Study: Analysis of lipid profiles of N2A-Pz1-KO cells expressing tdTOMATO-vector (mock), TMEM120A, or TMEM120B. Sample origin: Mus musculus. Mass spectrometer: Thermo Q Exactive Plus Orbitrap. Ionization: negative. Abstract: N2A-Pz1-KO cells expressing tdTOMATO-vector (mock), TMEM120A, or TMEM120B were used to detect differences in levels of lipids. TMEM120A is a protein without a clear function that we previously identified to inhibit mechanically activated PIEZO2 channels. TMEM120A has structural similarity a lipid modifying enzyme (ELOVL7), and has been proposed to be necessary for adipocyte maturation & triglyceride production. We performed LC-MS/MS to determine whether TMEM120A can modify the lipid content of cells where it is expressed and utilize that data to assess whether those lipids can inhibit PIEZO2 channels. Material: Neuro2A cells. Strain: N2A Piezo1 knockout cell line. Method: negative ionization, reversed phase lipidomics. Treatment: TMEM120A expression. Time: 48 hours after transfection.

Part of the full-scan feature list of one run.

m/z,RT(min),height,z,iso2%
509.2858,21.17,6.7e4,1,-
342.9941,21.18,1.7e5,-,-
257.2398,21.18,7.9e4,-,-
452.0162,21.23,1.3e5,-,-
239.1290,21.24,6.5e4,-,-
370.0131,21.26,1.6e5,-,-
257.2398,21.26,8.2e4,-,-
593.0603,21.31,5.2e4,-,-
239.0955,21.32,5.8e4,-,-
529.2731,21.33,5.2e4,1,-
257.2397,21.35,7.6e4,-,-
236.9713,21.38,7.1e4,-,-
407.1872,21.39,1.0e5,-,-
419.2390,21.41,1.9e5,-,-
286.0390,21.43,1.4e5,-,-
338.9371,21.43,4.7e4,-,-
239.0956,21.44,5.1e4,-,-
286.0390,21.46,1.4e5,-,-
257.2398,21.46,8.4e4,-,-
288.0100,21.49,1.8e5,-,-
429.0546,21.51,1.4e5,-,-
283.9530,21.51,5.5e4,-,-
447.2703,21.52,1.7e5,-,-
241.2174,21.52,1.6e5,-,-
511.0571,21.53,8.5e4,-,-
481.2546,21.54,8.2e4,1,-
239.1289,21.57,6.1e4,-,-
509.9746,21.57,5.4e4,-,-
345.0440,21.58,9.9e4,-,-
501.2419,21.58,6.0e4,-,-
432.0289,21.58,5.5e4,-,-
262.9881,21.58,5.3e4,-,-
396.1461,21.61,5.8e4,-,-
263.0411,21.64,1.3e5,-,-
286.0390,21.64,1.3e5,-,-
239.0955,21.68,5.1e4,-,-
427.0473,21.70,5.3e4,-,-
424.9973,21.72,1.1e5,1,-
239.1290,21.74,6.3e4,-,-
239.0956,21.77,5.1e4,-,-
204.0000,21.83,5.5e4,-,-
257.2399,21.85,7.2e4,-,-
344.9911,21.90,5.9e4,-,-
286.0390,21.94,1.1e5,-,-
286.0391,21.96,1.2e5,-,-
365.9561,21.96,8.9e4,-,-
392.9751,21.97,4.9e4,-,-
498.1705,22.02,6.0e4,-,-
447.9592,22.03,6.7e4,-,-
286.0391,22.04,1.2e5,1,-
271.0200,22.04,7.1e4,-,-
534.0189,22.06,6.8e4,-,-
429.0543,22.06,6.7e4,-,-
507.0001,22.07,8.6e4,-,-
497.1671,22.08,2.1e5,-,-
225.9946,22.09,1.4e5,-,-
457.9880,22.09,6.2e4,-,-
589.0034,22.09,6.2e4,-,-
353.0230,22.10,1.2e5,1,-
375.9849,22.10,6.7e4,-,-
512.9719,22.11,7.2e4,-,-
681.0370,22.11,6.0e4,-,-
519.1489,22.12,1.1e5,-,-
517.0290,22.13,9.1e4,-,-
718.0142,22.13,6.6e4,-,-
763.0410,22.13,5.0e4,-,-
483.1515,22.13,4.9e4,-,-
390.0006,22.14,3.0e5,-,-
307.9975,22.14,2.4e5,-,-
364.9787,22.14,1.3e5,-,-
435.0262,22.14,9.7e4,-,-
539.9909,22.15,5.7e4,-,-
769.0127,22.15,5.2e4,-,-
444.9847,22.16,2.9e5,-,-
431.3369,22.16,1.0e5,-,-
204.9403,22.16,5.5e4,-,-
282.9757,22.16,1.0e5,-,-
636.0098,22.16,9.7e4,-,-
777.0567,22.16,9.7e4,1,-
599.0322,22.16,8.9e4,1,-
594.9751,22.16,7.0e4,-,-
266.9629,22.16,4.8e4,-,-
531.0445,22.17,3.3e5,-,-
613.0484,22.17,2.3e5,1,-
695.0526,22.17,1.5e5,1,-
687.0086,22.17,1.1e5,-,-
446.9818,22.17,1.1e5,-,-
605.0038,22.17,1.1e5,-,-
266.0258,22.17,5.4e4,-,-
554.0069,22.18,1.7e5,1,-
608.9908,22.18,1.5e5,-,-
348.9659,22.18,8.3e4,-,-
859.0607,22.18,5.0e4,-,-
512.0349,22.18,4.7e4,-,-
209.0043,22.19,2.9e5,-,-
526.9875,22.19,2.1e5,1,-
430.9690,22.19,7.8e4,-,-
210.0384,22.19,5.2e4,-,-
280.9786,22.20,3.2e5,-,-
523.0007,22.20,1.3e5,1,-
690.9959,22.20,1.1e5,-,-
472.0037,22.21,2.2e5,-,-
401.1300,22.21,1.9e5,-,-
358.9947,22.21,1.3e5,-,-
369.9973,22.21,8.3e4,-,-
773.0003,22.21,7.2e4,-,-
532.0479,22.21,6.2e4,-,-
676.9804,22.21,5.6e4,-,-
289.0493,22.21,5.0e4,-,-
675.0251,22.22,1.6e5,-,-
440.9979,22.22,1.0e5,-,-
528.9844,22.22,7.3e4,-,-
497.0015,22.22,6.1e4,-,-
430.0319,22.22,5.7e4,-,-
783.0282,22.22,1.9e5,1,-
757.0292,22.22,1.3e5,1,-
341.1088,22.22,1.0e5,-,-
483.1330,22.22,1.0e5,1,-
348.0288,22.22,7.2e4,-,-
579.0047,22.22,6.4e4,-,-
649.0092,22.23,2.9e5,-,-
879.0477,22.23,1.9e5,1,-
593.0203,22.23,1.9e5,-,-
865.0323,22.23,1.1e5,-,-
702.0275,22.23,9.9e4,-,-
961.0519,22.23,9.3e4,-,-
276.9917,22.23,8.3e4,-,-
693.0454,22.23,7.2e4,-,-
661.0078,22.23,6.0e4,-,-
565.1362,22.23,5.0e4,-,-
445.9881,22.23,4.6e4,-,-
797.0436,22.24,3.8e5,1,-
209.0043,22.24,3.0e5,-,-
470.9873,22.24,1.1e5,-,-
227.0540,22.24,9.7e4,-,-
799.0013,22.24,5.8e4,-,-
447.0347,22.25,3.2e5,1,14
511.0171,22.25,1.6e5,1,-
388.9842,22.25,1.2e5,-,-
716.9976,22.25,9.9e4,-,-
284.0289,22.25,9.4e4,-,-
611.0412,22.25,9.2e4,1,-
895.0215,22.25,6.7e4,-,-
947.0364,22.25,5.4e4,-,-
343.9946,22.25,5.1e4,-,-
366.0327,22.25,4.9e4,-,-
418.9740,22.25,4.9e4,-,-
204.0359,22.26,2.0e5,-,-
634.9938,22.26,1.2e5,-,-
484.0399,22.26,1.0e5,-,-
813.0176,22.26,9.3e4,1,-
566.0433,22.26,8.0e4,-,-
839.0337,22.26,6.7e4,-,-
743.0115,22.26,6.3e4,-,-
650.0128,22.26,5.7e4,-,-
811.5323,22.26,5.4e4,-,-
894.6239,22.26,4.9e4,-,-
731.0132,22.27,2.1e5,1,-
364.9512,22.27,1.6e5,-,-
529.0375,22.27,1.5e5,1,-
552.9900,22.27,1.2e5,-,-
528.9572,22.27,8.0e4,-,-
220.9906,22.27,7.6e4,-,-
306.9812,22.27,7.2e4,-,-
367.0295,22.27,6.0e4,-,-
433.0190,22.27,5.6e4,-,-
282.9482,22.28,2.4e5,-,-
320.0339,22.28,1.8e5,-,-
446.9543,22.28,1.1e5,-,-
238.0309,22.28,1.0e5,-,-
260.0751,22.28,1.0e5,-,-
648.0462,22.28,6.2e4,-,-
845.6148,22.28,6.2e4,-,-
838.5643,22.28,5.4e4,1,-
400.9985,22.28,5.2e4,-,-
842.5961,22.28,5.0e4,-,-
200.9452,22.28,2.3e5,-,-
238.9940,22.28,1.6e5,-,-
402.0370,22.28,1.3e5,1,-
810.5289,22.28,1.3e5,-,-
872.6423,22.28,1.2e5,1,20
342.0780,22.28,6.8e4,-,-
610.9608,22.28,6.1e4,-,-
236.9923,22.28,4.9e4,-,-
203.0233,22.29,2.8e5,-,-
232.9754,22.29,8.7e4,-,-
627.0189,22.29,8.5e4,-,-
709.0227,22.29,6.2e4,-,-
218.0312,22.35,1.1e5,-,-
844.6115,22.36,1.1e5,-,-
836.5495,22.36,6.6e4,1,-
788.5473,22.37,3.7e5,1,12
219.0276,22.37,9.3e4,-,-
816.5785,22.37,7.9e4,1,-
483.7644,22.37,6.1e4,-,-
217.0348,22.37,5.3e4,-,-
814.5630,22.37,4.7e4,1,-
471.2629,22.38,1.3e5,-,-
786.5317,22.38,5.7e4,-,-
484.7722,22.38,4.8e4,2,-
